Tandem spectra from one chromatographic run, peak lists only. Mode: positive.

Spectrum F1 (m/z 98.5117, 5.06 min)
BIG PEAKS | 87.004
MID-SIZE PEAKS | 77.999 81.045 85.924 90.948

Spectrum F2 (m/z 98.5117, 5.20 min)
BIG PEAKS | 87.004
MID-SIZE PEAKS | 81.045 90.948

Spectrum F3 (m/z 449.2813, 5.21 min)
BIG PEAKS | 91.054 357.220 449.282
MID-SIZE PEAKS | 92.057 356.216
SMALL PEAKS | 270.150

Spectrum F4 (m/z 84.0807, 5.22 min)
BIG PEAKS | 84.044 84.081
MID-SIZE PEAKS | 84.056

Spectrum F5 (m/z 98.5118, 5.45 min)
BIG PEAKS | 87.004
MID-SIZE PEAKS | 77.999 81.045

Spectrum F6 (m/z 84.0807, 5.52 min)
BIG PEAKS | 84.044 84.081
MID-SIZE PEAKS | 84.056

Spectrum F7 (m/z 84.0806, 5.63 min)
BIG PEAKS | 84.044 84.081

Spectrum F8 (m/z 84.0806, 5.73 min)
BIG PEAKS | 84.081
SMALL PEAKS | 78.076

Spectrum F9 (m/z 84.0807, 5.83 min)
BIG PEAKS | 84.081
MID-SIZE PEAKS | 77.641

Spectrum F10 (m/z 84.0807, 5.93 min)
BIG PEAKS | 84.081
MID-SIZE PEAKS | 77.176

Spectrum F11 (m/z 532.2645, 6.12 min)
BIG PEAKS | 319.109 375.171 431.234 487.296 532.263
MID-SIZE PEAKS | 263.046
SMALL PEAKS | 89.060 435.367

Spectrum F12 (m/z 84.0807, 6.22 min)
BIG PEAKS | 84.044 84.056 84.081
SMALL PEAKS | 82.915

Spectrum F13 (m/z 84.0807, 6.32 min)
BIG PEAKS | 84.044 84.056 84.081

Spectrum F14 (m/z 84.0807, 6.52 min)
BIG PEAKS | 84.044 84.056 84.081
MID-SIZE PEAKS | 84.064

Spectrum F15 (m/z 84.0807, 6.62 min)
BIG PEAKS | 84.044 84.056 84.064 84.081

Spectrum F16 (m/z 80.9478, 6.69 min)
BIG PEAKS | 80.948
MID-SIZE PEAKS | 79.054

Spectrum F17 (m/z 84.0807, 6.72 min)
BIG PEAKS | 84.044 84.056 84.064 84.081

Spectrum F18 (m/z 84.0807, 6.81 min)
BIG PEAKS | 84.044 84.056 84.064 84.081

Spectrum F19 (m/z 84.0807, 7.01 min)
BIG PEAKS | 84.081
SMALL PEAKS | 82.083

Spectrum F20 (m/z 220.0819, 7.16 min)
BIG PEAKS | 116.053 172.115
MID-SIZE PEAKS | 155.933 220.082

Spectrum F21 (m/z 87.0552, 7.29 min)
BIG PEAKS | 87.055 87.063
MID-SIZE PEAKS | 87.091
SMALL PEAKS | 85.675 86.813

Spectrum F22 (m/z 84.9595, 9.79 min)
BIG PEAKS | 84.960
MID-SIZE PEAKS | 85.040 85.076

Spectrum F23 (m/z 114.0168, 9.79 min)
BIG PEAKS | 91.001
MID-SIZE PEAKS | 81.996 90.948 100.006

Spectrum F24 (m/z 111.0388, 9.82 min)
BIG PEAKS | 87.004 88.004 97.009
MID-SIZE PEAKS | 79.018
SMALL PEAKS | 77.999 90.948 99.013

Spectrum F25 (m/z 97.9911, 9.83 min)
BIG PEAKS | 87.004 90.948
MID-SIZE PEAKS | 77.999 86.006 96.009

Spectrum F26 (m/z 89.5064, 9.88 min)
BIG PEAKS | 87.004
MID-SIZE PEAKS | 77.999

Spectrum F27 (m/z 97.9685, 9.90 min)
BIG PEAKS | 87.004 90.948
MID-SIZE PEAKS | 77.999 86.006 96.009

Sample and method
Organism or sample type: Homo sapiens
MS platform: Q Exactive
Material: tooth powder
Clinical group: no disease reported
Extract: methanol-water (1:1)
Method: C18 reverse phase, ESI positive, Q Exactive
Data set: phase2 1000 teeth
Tags: Teeth, Stains
